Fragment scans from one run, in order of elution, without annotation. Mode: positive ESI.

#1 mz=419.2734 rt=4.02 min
|Mass|int|
|:-:|:-:|
|98.103|9|
|107.086|13|
|125.097|14|
|157.087|16|
|163.074|12|
|171.099|13|
|213.110|29|
|227.128|72|
|231.122|100|
|232.122|19|
|245.139|93|
|246.142|16|
|261.114|13|
|286.132|13|
|302.141|9|
|383.203|53|
|399.185|10|
|401.216|76|
|402.217|25|
|417.182|12|
|417.218|14|
|417.256|9|

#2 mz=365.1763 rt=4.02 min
|Mass|int|
|:-:|:-:|
|105.075|48|
|123.082|39|
|127.075|33|
|165.078|35|
|167.071|83|
|180.075|33|
|195.104|36|
|197.012|36|
|197.094|41|
|200.066|35|
|239.091|33|
|249.197|36|
|250.110|38|
|256.132|36|
|258.102|100|
|269.044|36|
|283.226|38|
|311.191|35|
|323.081|53|
|328.211|38|
|348.186|36|
|363.186|38|

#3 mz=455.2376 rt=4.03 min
|Mass|int|
|:-:|:-:|
|125.057|39|
|142.041|41|
|166.987|37|
|173.137|41|
|209.080|46|
|211.161|39|
|259.110|41|
|261.111|83|
|267.157|37|
|303.121|37|
|310.129|46|
|333.657|37|
|334.155|47|
|336.657|37|
|340.146|42|
|355.155|37|
|414.074|37|
|419.216|39|
|437.258|42|
|441.204|46|
|452.279|61|
|453.202|100|

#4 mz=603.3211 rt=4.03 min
|Mass|int|
|:-:|:-:|
|261.109|25|
|365.137|100|
|366.139|26|
|367.139|7|

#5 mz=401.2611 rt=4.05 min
|Mass|int|
|:-:|:-:|
|123.117|16|
|125.094|17|
|143.112|27|
|153.091|15|
|157.113|19|
|163.073|15|
|171.099|56|
|175.098|38|
|189.111|34|
|213.112|38|
|214.113|31|
|227.128|100|
|258.105|31|
|272.082|19|
|272.133|18|
|280.133|16|
|284.181|18|
|285.153|17|
|295.081|25|
|383.210|33|
|399.112|23|
|399.233|21|

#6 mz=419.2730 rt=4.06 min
|Mass|int|
|:-:|:-:|
|189.112|4|
|213.112|35|
|227.128|49|
|228.131|11|
|231.123|24|
|232.124|4|
|245.138|39|
|246.142|8|
|383.205|41|
|384.210|8|
|401.217|100|
|402.219|18|

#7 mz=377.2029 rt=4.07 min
|Mass|int|
|:-:|:-:|
|160.990|5|
|197.083|7|
|258.101|100|
|259.105|13|
|260.098|5|
|277.072|7|
|295.086|7|

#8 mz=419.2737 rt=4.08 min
|Mass|int|
|:-:|:-:|
|111.081|9|
|125.095|13|
|157.084|9|
|164.086|11|
|171.099|21|
|213.112|87|
|217.141|39|
|227.127|70|
|228.130|10|
|231.124|24|
|245.139|58|
|258.098|21|
|261.111|13|
|303.159|11|
|369.227|22|
|383.204|28|
|384.210|18|
|385.216|12|
|387.239|70|
|388.246|19|
|401.217|100|
|402.222|13|

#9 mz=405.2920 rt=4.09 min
|Mass|int|
|:-:|:-:|
|109.068|9|
|125.095|19|
|143.103|15|
|171.032|7|
|171.103|31|
|189.111|15|
|209.124|13|
|217.143|83|
|218.148|22|
|227.127|47|
|245.138|75|
|246.141|14|
|247.166|7|
|259.156|7|
|308.182|7|
|368.218|7|
|369.225|38|
|370.230|8|
|371.206|13|
|385.220|11|
|387.235|100|
|388.246|22|

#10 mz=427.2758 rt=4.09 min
|Mass|int|
|:-:|:-:|
|105.074|46|
|171.105|48|
|176.114|48|
|184.140|48|
|207.139|73|
|209.158|50|
|239.134|56|
|248.124|58|
|261.109|65|
|262.112|62|
|271.150|67|
|274.110|52|
|297.146|50|
|307.670|54|
|308.134|46|
|323.238|48|
|345.214|46|
|390.195|48|
|391.253|50|
|425.168|62|
|425.212|71|
|425.241|100|

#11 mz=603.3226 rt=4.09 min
|Mass|int|
|:-:|:-:|
|261.109|35|
|262.116|8|
|365.135|100|
|365.189|4|
|366.138|15|
|367.140|7|

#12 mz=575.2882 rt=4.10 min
|Mass|int|
|:-:|:-:|
|95.055|4|
|105.071|5|
|143.103|6|
|182.106|4|
|203.050|4|
|229.056|4|
|261.110|52|
|262.117|5|
|263.123|4|
|335.212|5|
|337.103|100|
|338.107|27|
|358.077|5|
|365.135|11|
|432.245|5|
|523.319|5|
|573.309|7|

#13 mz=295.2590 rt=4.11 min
|Mass|int|
|:-:|:-:|
|95.048|15|
|97.100|16|
|125.095|25|
|126.099|16|
|133.099|17|
|135.115|19|
|151.112|25|
|163.110|20|
|163.151|16|
|165.126|20|
|171.100|15|
|179.142|18|
|181.122|17|
|183.101|15|
|189.106|24|
|195.133|25|
|231.211|18|
|249.221|20|
|259.204|21|
|277.217|100|
|278.219|32|
|293.173|19|

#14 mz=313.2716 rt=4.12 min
|Mass|int|
|:-:|:-:|
|93.069|5|
|105.034|16|
|109.102|5|
|126.100|6|
|139.079|5|
|141.098|5|
|147.115|5|
|149.060|100|
|150.063|9|
|155.107|6|
|158.089|5|
|163.145|5|
|195.134|7|
|221.152|7|
|225.085|7|
|245.098|5|
|249.222|14|
|253.012|5|
|275.200|5|
|277.217|28|
|281.139|5|
|295.225|15|

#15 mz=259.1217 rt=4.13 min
|Mass|int|
|:-:|:-:|
|78.932|13|
|105.031|13|
|106.086|14|
|117.091|16|
|164.080|17|
|179.102|14|
|185.063|17|
|199.170|100|
|200.171|22|
|203.112|16|
|205.121|14|
|206.084|16|
|206.167|14|
|211.106|16|
|217.081|15|
|224.139|13|
|227.174|13|
|231.101|13|
|232.103|12|
|239.168|12|
|257.133|14|
|257.254|13|

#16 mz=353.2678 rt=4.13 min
|Mass|int|
|:-:|:-:|
|109.980|29|
|127.113|26|
|161.095|29|
|180.088|32|
|193.128|28|
|199.122|24|
|211.130|27|
|225.033|34|
|236.127|29|
|258.093|28|
|259.113|33|
|262.114|37|
|271.136|28|
|284.694|28|
|289.210|28|
|291.124|30|
|314.328|26|
|317.204|27|
|334.675|33|
|336.176|27|
|349.189|28|
|351.216|100|

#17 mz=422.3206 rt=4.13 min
|Mass|int|
|:-:|:-:|
|89.064|10|
|91.054|8|
|107.086|9|
|123.042|8|
|135.079|8|
|177.126|11|
|189.114|12|
|199.130|12|
|215.126|14|
|217.143|12|
|227.126|27|
|230.069|8|
|245.140|44|
|261.110|25|
|263.081|8|
|335.141|8|
|369.225|17|
|370.233|20|
|387.236|100|
|388.244|61|
|419.238|13|
|420.254|12|

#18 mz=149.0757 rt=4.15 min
|Mass|int|
|:-:|:-:|
|105.033|100|
|106.035|9|
|109.104|14|
|119.087|15|
|138.005|11|
|138.089|14|

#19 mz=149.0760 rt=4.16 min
|Mass|int|
|:-:|:-:|
|105.032|100|
|106.038|13|
|107.084|13|

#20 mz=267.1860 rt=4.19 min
|Mass|int|
|:-:|:-:|
|95.084|63|
|107.084|59|
|125.096|63|
|139.114|66|
|153.020|51|
|153.089|54|
|155.103|56|
|157.102|54|
|161.095|63|
|175.120|49|
|180.000|49|
|183.102|56|
|191.111|49|
|192.107|49|
|198.066|51|
|209.117|49|
|215.020|56|
|231.095|56|
|231.137|100|
|240.125|66|
|241.087|54|
|265.150|59|

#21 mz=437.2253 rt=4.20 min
|Mass|int|
|:-:|:-:|
|105.067|10|
|123.046|7|
|139.107|7|
|142.083|7|
|147.089|9|
|172.118|8|
|221.107|7|
|227.132|11|
|235.130|17|
|247.122|8|
|295.151|12|
|317.134|34|
|317.184|8|
|318.141|15|
|377.157|100|
|378.161|18|
|379.159|13|
|384.260|8|
|386.172|8|
|435.191|15|
|435.235|23|
|435.268|36|

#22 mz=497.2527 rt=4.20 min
|Mass|int|
|:-:|:-:|
|95.045|4|
|121.063|5|
|128.065|4|
|181.117|4|
|198.089|4|
|207.136|4|
|213.084|4|
|259.093|10|
|261.109|100|
|262.114|10|
|329.144|4|
|333.196|5|
|337.105|5|
|349.200|10|
|351.246|4|
|373.118|4|
|377.155|4|
|415.196|5|
|437.182|9|
|461.327|7|
|495.207|6|
|495.275|5|

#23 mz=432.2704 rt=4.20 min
|Mass|int|
|:-:|:-:|
|107.047|6|
|142.080|4|
|155.105|6|
|164.114|6|
|175.110|10|
|225.118|7|
|227.129|8|
|229.137|5|
|235.132|100|
|236.135|31|
|237.112|5|
|239.128|4|
|243.119|8|
|245.140|7|
|295.153|61|
|296.156|19|
|356.180|6|
|378.273|4|
|413.214|6|
|414.228|4|
|415.219|5|

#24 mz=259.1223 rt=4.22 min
|Mass|int|
|:-:|:-:|
|95.093|46|
|107.083|81|
|139.004|54|
|139.070|50|
|145.100|50|
|163.077|46|
|164.076|100|
|167.144|85|
|169.212|50|
|188.075|52|
|191.034|63|
|205.078|56|
|208.093|50|
|215.059|75|
|217.023|54|
|219.126|52|
|241.105|50|
|242.135|56|
|247.079|50|
|249.230|50|
|252.044|48|
|256.959|46|

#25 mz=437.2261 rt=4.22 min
|Mass|int|
|:-:|:-:|
|109.062|17|
|119.087|28|
|133.097|17|
|175.110|16|
|180.142|18|
|190.123|18|
|211.129|17|
|227.126|22|
|228.129|20|
|235.132|42|
|245.140|61|
|246.140|46|
|247.141|38|
|294.151|20|
|330.180|18|
|377.157|100|
|378.161|20|
|398.240|27|
|402.222|17|
|416.244|20|
|435.235|100|
|435.268|35|

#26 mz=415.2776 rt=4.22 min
|Mass|int|
|:-:|:-:|
|107.087|14|
|125.096|33|
|152.070|12|
|153.089|12|
|165.130|12|
|171.100|100|
|175.044|12|
|175.112|17|
|189.110|50|
|190.111|26|
|227.127|88|
|228.132|16|
|243.132|16|
|245.135|18|
|259.092|21|
|261.109|36|
|296.099|22|
|361.244|19|
|387.146|12|
|395.244|12|
|397.220|95|
|408.747|12|

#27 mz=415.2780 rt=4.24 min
|Mass|int|
|:-:|:-:|
|97.100|8|
|107.085|14|
|125.096|25|
|143.105|7|
|153.093|8|
|171.101|53|
|172.107|13|
|175.111|6|
|189.111|45|
|190.115|10|
|191.111|7|
|213.108|7|
|227.127|100|
|228.130|18|
|259.093|7|
|261.110|28|
|262.115|9|
|264.110|9|
|397.223|43|
|398.227|11|
|399.240|8|
|413.217|8|

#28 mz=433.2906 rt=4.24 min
|Mass|int|
|:-:|:-:|
|97.100|5|
|107.083|9|
|125.094|12|
|153.090|6|
|171.102|10|
|172.103|4|
|189.112|10|
|227.127|67|
|228.132|13|
|245.138|100|
|246.142|17|
|397.221|27|
|398.221|8|
|415.234|61|
|416.238|22|

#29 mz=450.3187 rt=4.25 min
|Mass|int|
|:-:|:-:|
|97.101|13|
|117.067|11|
|125.094|9|
|173.061|10|
|189.110|10|
|215.147|8|
|221.124|9|
|227.128|62|
|245.137|100|
|246.141|34|
|247.137|13|
|269.172|13|
|273.126|10|
|283.136|10|
|304.685|10|
|382.190|9|
|397.226|13|
|405.192|10|
|415.230|54|
|416.237|13|
|435.268|12|
|447.240|11|

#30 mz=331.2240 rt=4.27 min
|Mass|int|
|:-:|:-:|
|105.034|31|
|143.096|6|
|149.059|100|
|150.064|10|
|165.127|6|
|177.089|28|
|191.073|8|
|196.174|8|
|198.086|6|
|212.023|7|
|218.105|6|
|226.214|13|
|251.142|6|
|252.098|7|
|265.216|9|
|273.133|7|
|280.253|6|
|311.160|6|
|313.218|13|
|315.181|9|
|325.160|6|
|331.226|19|

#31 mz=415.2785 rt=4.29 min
|Mass|int|
|:-:|:-:|
|107.083|4|
|125.096|28|
|153.090|4|
|171.102|36|
|172.104|5|
|189.111|28|
|227.127|100|
|228.132|5|
|261.109|5|
|397.221|35|
|398.225|9|

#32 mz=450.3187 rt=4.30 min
|Mass|int|
|:-:|:-:|
|171.101|5|
|227.128|59|
|228.131|5|
|245.138|40|
|397.221|26|
|398.224|5|
|415.232|100|
|416.234|23|
|417.238|4|

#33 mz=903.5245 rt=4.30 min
|Mass|int|
|:-:|:-:|
|149.093|6|
|210.047|4|
|227.058|19|
|245.071|19|
|246.071|5|
|263.080|11|
|283.086|14|
|301.097|36|
|319.108|13|
|455.228|4|
|471.189|100|
|472.193|14|
|473.201|6|

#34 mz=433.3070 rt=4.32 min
|Mass|int|
|:-:|:-:|
|111.044|11|
|123.084|11|
|125.098|21|
|158.108|11|
|171.099|15|
|213.107|14|
|227.128|71|
|230.062|12|
|233.074|18|
|241.144|17|
|245.140|53|
|246.144|24|
|259.151|12|
|330.118|14|
|359.255|13|
|397.222|39|
|398.222|23|
|401.255|12|
|415.229|100|
|416.236|29|
|417.265|16|
|431.242|20|

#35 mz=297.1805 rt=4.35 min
|Mass|int|
|:-:|:-:|
|107.048|100|
|108.051|13|
|121.065|5|
|122.067|5|
|133.064|13|
|135.119|6|
|147.076|5|
|147.117|6|
|165.086|6|
|167.128|5|
|177.131|5|
|207.110|6|
|245.086|7|
|247.138|5|
|251.108|6|
|253.100|5|
|268.138|7|
|271.103|5|
|281.136|5|
|284.717|5|
|295.146|12|
|295.184|6|

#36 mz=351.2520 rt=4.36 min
|Mass|int|
|:-:|:-:|
|112.990|52|
|115.053|50|
|123.093|57|
|123.119|48|
|125.026|52|
|138.058|50|
|171.069|70|
|191.151|52|
|197.142|55|
|208.087|57|
|223.084|50|
|234.094|55|
|258.138|61|
|265.152|52|
|273.224|50|
|297.238|50|
|332.239|50|
|335.228|77|
|336.186|50|
|340.150|57|
|349.165|73|
|349.197|100|

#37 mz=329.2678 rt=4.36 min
|Mass|int|
|:-:|:-:|
|105.034|29|
|109.101|19|
|121.101|15|
|133.098|16|
|137.100|19|
|139.112|27|
|149.059|100|
|151.111|25|
|155.107|20|
|157.120|33|
|171.102|11|
|179.106|11|
|211.130|14|
|265.218|16|
|273.188|12|
|276.200|15|
|291.193|13|
|293.211|93|
|294.213|30|
|311.218|42|
|312.185|12|
|312.227|14|

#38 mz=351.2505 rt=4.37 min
|Mass|int|
|:-:|:-:|
|95.088|33|
|99.076|36|
|115.951|33|
|125.095|41|
|135.112|34|
|149.091|33|
|151.098|45|
|187.024|38|
|195.098|36|
|205.086|33|
|209.063|39|
|221.081|34|
|221.116|33|
|245.051|42|
|257.151|33|
|271.104|47|
|276.882|36|
|303.274|45|
|311.117|41|
|319.178|34|
|329.130|39|
|349.200|100|

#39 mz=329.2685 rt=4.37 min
|Mass|int|
|:-:|:-:|
|95.086|8|
|105.035|19|
|117.000|7|
|121.100|6|
|123.080|11|
|139.112|28|
|149.059|100|
|157.119|19|
|158.127|10|
|167.106|12|
|187.097|7|
|195.138|7|
|211.109|7|
|217.061|7|
|230.129|8|
|263.206|7|
|265.172|7|
|285.073|7|
|291.192|10|
|293.212|39|
|309.207|8|
|311.221|8|

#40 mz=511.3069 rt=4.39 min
|Mass|int|
|:-:|:-:|
|102.067|48|
|121.001|48|
|131.084|48|
|143.105|65|
|150.093|44|
|176.016|44|
|183.070|44|
|198.105|44|
|225.018|46|
|243.097|48|
|243.122|46|
|245.129|44|
|261.110|61|
|277.047|50|
|323.219|44|
|399.193|46|
|420.834|50|
|434.720|56|
|456.302|50|
|477.329|52|
|509.216|100|
|509.317|46|

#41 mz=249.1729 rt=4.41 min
|Mass|int|
|:-:|:-:|
|88.953|40|
|107.086|39|
|111.083|30|
|122.072|37|
|123.117|33|
|145.103|36|
|149.008|34|
|149.093|33|
|151.110|30|
|169.069|33|
|173.053|43|
|186.095|30|
|189.041|30|
|199.095|37|
|203.177|30|
|217.122|34|
|224.928|31|
|233.118|48|
|233.155|31|
|241.084|31|
|241.108|33|
|247.130|100|

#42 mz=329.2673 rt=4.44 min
|Mass|int|
|:-:|:-:|
|105.034|57|
|105.071|10|
|125.101|10|
|149.059|100|
|155.104|19|
|157.088|10|
|157.121|19|
|159.117|11|
|171.105|22|
|173.121|16|
|181.093|10|
|181.122|10|
|193.124|9|
|261.112|10|
|263.100|9|
|264.097|9|
|276.752|10|
|281.079|9|
|291.191|12|
|293.208|37|
|294.209|10|
|322.676|10|

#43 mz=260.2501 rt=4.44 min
|Mass|int|
|:-:|:-:|
|88.075|6|
|106.000|6|
|106.086|100|
|107.086|12|
|108.092|10|
|139.073|11|
|149.059|7|
|155.142|21|
|167.144|6|
|175.033|8|
|177.006|7|
|198.153|7|
|199.103|6|
|199.169|44|
|200.100|6|
|200.171|7|
|201.774|6|
|207.139|6|
|209.150|15|
|213.075|8|
|242.212|12|
|247.088|11|

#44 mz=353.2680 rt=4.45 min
|Mass|int|
|:-:|:-:|
|95.084|13|
|107.049|15|
|107.082|14|
|121.065|18|
|137.102|18|
|155.061|16|
|181.085|13|
|196.129|13|
|205.126|15|
|217.146|15|
|231.185|14|
|250.131|14|
|252.106|15|
|261.220|16|
|274.109|19|
|275.162|15|
|295.147|15|
|315.188|13|
|335.210|14|
|337.175|16|
|351.214|100|
|351.265|17|

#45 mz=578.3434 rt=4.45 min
|Mass|int|
|:-:|:-:|
|117.073|9|
|143.087|9|
|201.125|18|
|261.111|32|
|261.146|13|
|295.834|9|
|303.163|11|
|321.165|23|
|322.170|9|
|337.104|100|
|338.105|26|
|339.112|12|
|345.188|9|
|365.132|34|
|366.141|8|
|367.131|8|
|381.185|13|
|441.213|49|
|536.064|9|
|541.292|9|
|563.359|9|
|578.347|13|

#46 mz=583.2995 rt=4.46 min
|Mass|int|
|:-:|:-:|
|105.071|38|
|143.081|43|
|159.077|73|
|159.110|63|
|197.007|42|
|220.136|42|
|227.125|68|
|279.126|48|
|283.146|40|
|283.186|52|
|359.217|43|
|376.293|42|
|389.265|40|
|398.684|40|
|445.250|42|
|489.404|57|
|528.404|40|
|563.284|52|
|569.328|100|
|580.359|42|
|581.305|53|
|581.365|72|

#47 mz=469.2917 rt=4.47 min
|Mass|int|
|:-:|:-:|
|105.067|24|
|111.077|26|
|135.084|29|
|155.110|28|
|227.128|28|
|230.053|24|
|233.080|36|
|241.050|28|
|243.159|24|
|245.140|28|
|261.108|100|
|269.093|24|
|298.140|28|
|325.209|25|
|331.203|30|
|339.171|25|
|365.199|25|
|399.205|24|
|415.196|28|
|458.537|28|
|467.219|42|
|467.263|44|

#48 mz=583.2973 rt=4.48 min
|Mass|int|
|:-:|:-:|
|105.069|42|
|125.057|27|
|163.074|41|
|227.125|38|
|267.160|42|
|268.158|45|
|272.128|32|
|276.085|29|
|299.188|36|
|315.206|33|
|317.140|29|
|337.101|33|
|427.656|30|
|463.181|51|
|523.215|59|
|524.210|31|
|580.356|35|
|581.212|35|
|581.254|77|
|581.322|100|
|581.359|81|
|583.295|84|

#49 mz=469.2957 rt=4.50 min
|Mass|int|
|:-:|:-:|
|125.095|18|
|189.111|23|
|207.097|19|
|209.072|12|
|227.124|41|
|233.080|35|
|233.151|13|
|243.117|21|
|244.106|13|
|249.186|13|
|261.109|100|
|265.142|17|
|283.157|16|
|291.144|12|
|303.014|12|
|317.097|16|
|359.166|13|
|395.084|13|
|435.283|18|
|459.261|12|
|467.225|15|
|467.257|17|

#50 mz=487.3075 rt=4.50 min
|Mass|int|
|:-:|:-:|
|99.009|11|
|131.091|6|
|157.105|6|
|227.127|91|
|228.133|7|
|245.138|26|
|246.139|10|
|261.110|17|
|262.109|10|
|281.138|8|
|299.147|18|
|300.151|8|
|327.264|6|
|333.178|6|
|335.690|6|
|350.133|6|
|413.205|6|
|451.225|10|
|453.251|6|
|469.241|100|
|470.235|21|
|471.249|10|

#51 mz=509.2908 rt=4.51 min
|Mass|int|
|:-:|:-:|
|97.079|82|
|119.089|63|
|135.086|61|
|141.112|76|
|161.090|74|
|167.072|63|
|179.065|74|
|180.115|71|
|181.122|68|
|183.121|61|
|191.144|71|
|209.149|63|
|295.136|66|
|344.198|82|
|353.212|68|
|398.232|63|
|421.233|66|
|449.177|63|
|472.228|68|
|475.270|84|
|495.271|87|
|507.256|100|

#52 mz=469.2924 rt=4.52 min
|Mass|int|
|:-:|:-:|
|109.104|24|
|137.123|25|
|155.100|27|
|170.113|22|
|189.096|25|
|198.086|24|
|205.123|29|
|233.078|27|
|247.063|29|
|261.110|100|
|262.111|23|
|269.181|24|
|275.199|23|
|283.121|27|
|294.222|27|
|295.209|25|
|319.179|29|
|414.260|25|
|431.252|23|
|451.226|29|
|451.324|34|
|457.793|25|

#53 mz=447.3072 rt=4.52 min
|Mass|int|
|:-:|:-:|
|105.036|12|
|121.104|13|
|139.113|13|
|149.023|14|
|149.059|35|
|171.106|14|
|185.116|14|
|193.085|10|
|227.126|39|
|237.070|10|
|239.127|11|
|241.143|53|
|242.146|11|
|245.138|15|
|246.146|10|
|259.153|47|
|281.096|19|
|411.237|51|
|412.247|14|
|413.248|14|
|429.247|100|
|430.249|30|

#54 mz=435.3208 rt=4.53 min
|Mass|int|
|:-:|:-:|
|119.087|42|
|133.106|41|
|145.067|37|
|168.112|31|
|183.102|79|
|202.973|32|
|227.129|61|
|229.142|44|
|245.134|62|
|246.148|31|
|269.158|32|
|278.127|38|
|289.180|34|
|305.131|38|
|319.179|35|
|398.228|34|
|399.234|100|
|415.293|37|
|425.726|34|
|427.360|42|
|433.228|84|
|433.256|34|

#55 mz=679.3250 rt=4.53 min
|Mass|int|
|:-:|:-:|
|101.059|7|
|107.086|7|
|129.075|7|
|191.064|7|
|213.110|7|
|225.131|7|
|240.229|7|
|266.137|8|
|276.984|7|
|287.158|9|
|299.162|10|
|319.225|7|
|335.181|11|
|336.306|7|
|337.105|91|
|338.105|16|
|344.165|12|
|365.134|100|
|365.188|9|
|366.141|37|
|557.772|7|
|581.295|7|

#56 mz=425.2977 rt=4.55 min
|Mass|int|
|:-:|:-:|
|78.986|37|
|137.030|45|
|137.097|36|
|149.059|55|
|155.105|51|
|196.065|42|
|199.128|55|
|209.115|48|
|211.100|60|
|261.107|42|
|268.151|39|
|275.129|46|
|277.206|46|
|314.098|36|
|331.225|37|
|333.650|36|
|357.162|36|
|375.256|43|
|384.169|39|
|393.226|64|
|393.261|82|
|423.232|100|

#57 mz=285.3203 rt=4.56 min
|Mass|int|
|:-:|:-:|
|106.087|22|
|109.099|7|
|113.058|8|
|127.082|7|
|137.032|8|
|147.116|12|
|159.986|7|
|174.989|7|
|175.070|7|
|197.013|7|
|200.128|7|
|217.067|7|
|221.153|11|
|240.230|100|
|241.236|11|
|242.125|8|
|243.057|9|
|249.180|8|
|250.182|8|
|278.037|7|
|283.119|7|
|283.152|8|

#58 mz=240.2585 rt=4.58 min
|Mass|int|
|:-:|:-:|
|91.050|4|
|105.034|34|
|106.035|9|
|107.039|4|
|109.099|4|
|116.981|5|
|117.004|4|
|124.012|4|
|136.990|4|
|154.121|5|
|163.074|100|
|164.078|36|
|178.077|5|
|183.173|9|
|195.145|5|
|196.015|5|
|201.108|6|
|212.078|6|
|221.120|5|
|222.072|5|
|222.158|5|
|223.097|6|

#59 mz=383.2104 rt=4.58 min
|Mass|int|
|:-:|:-:|
|94.074|23|
|121.065|27|
|121.102|30|
|133.097|23|
|141.088|22|
|147.114|34|
|157.050|23|
|173.082|24|
|191.072|30|
|201.069|23|
|203.102|23|
|217.140|24|
|230.107|38|
|253.150|33|
|277.172|24|
|291.193|34|
|299.102|25|
|313.098|26|
|323.073|23|
|323.145|100|
|330.223|24|
|381.119|26|

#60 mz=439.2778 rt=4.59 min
|Mass|int|
|:-:|:-:|
|92.059|52|
|93.074|46|
|109.101|44|
|143.074|44|
|143.093|46|
|154.129|48|
|180.120|42|
|191.149|63|
|194.138|42|
|195.103|48|
|201.128|48|
|209.118|52|
|221.157|50|
|235.089|42|
|237.157|42|
|239.186|54|
|256.142|46|
|259.097|44|
|317.883|44|
|319.186|46|
|321.203|48|
|437.258|100|

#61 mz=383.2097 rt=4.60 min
|Mass|int|
|:-:|:-:|
|77.042|43|
|105.068|43|
|113.102|63|
|125.099|55|
|127.113|45|
|139.111|59|
|141.088|53|
|149.093|49|
|157.095|55|
|161.057|45|
|168.060|51|
|193.154|55|
|197.137|53|
|226.129|47|
|227.129|51|
|236.136|45|
|271.168|53|
|323.146|100|
|327.962|61|
|329.173|49|
|367.288|47|
|373.694|51|

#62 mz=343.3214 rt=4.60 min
|Mass|int|
|:-:|:-:|
|95.090|4|
|105.033|24|
|106.034|5|
|125.101|5|
|163.075|100|
|164.077|10|
|183.174|7|
|203.129|6|
|240.231|95|
|241.235|10|
|309.211|4|
|325.203|5|

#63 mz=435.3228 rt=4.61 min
|Mass|int|
|:-:|:-:|
|107.082|27|
|109.062|16|
|139.078|16|
|155.105|17|
|161.133|17|
|195.053|20|
|211.083|19|
|219.169|18|
|227.128|53|
|228.127|28|
|229.142|23|
|245.137|37|
|248.086|18|
|275.193|16|
|281.179|16|
|299.164|20|
|360.265|19|
|399.236|100|
|400.238|42|
|401.239|21|
|417.276|18|
|433.254|62|

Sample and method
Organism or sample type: Homo sapiens
Acquired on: maXis
Study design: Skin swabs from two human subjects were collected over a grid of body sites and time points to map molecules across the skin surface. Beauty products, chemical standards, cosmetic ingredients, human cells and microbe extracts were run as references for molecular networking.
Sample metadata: material: skin swab
Study: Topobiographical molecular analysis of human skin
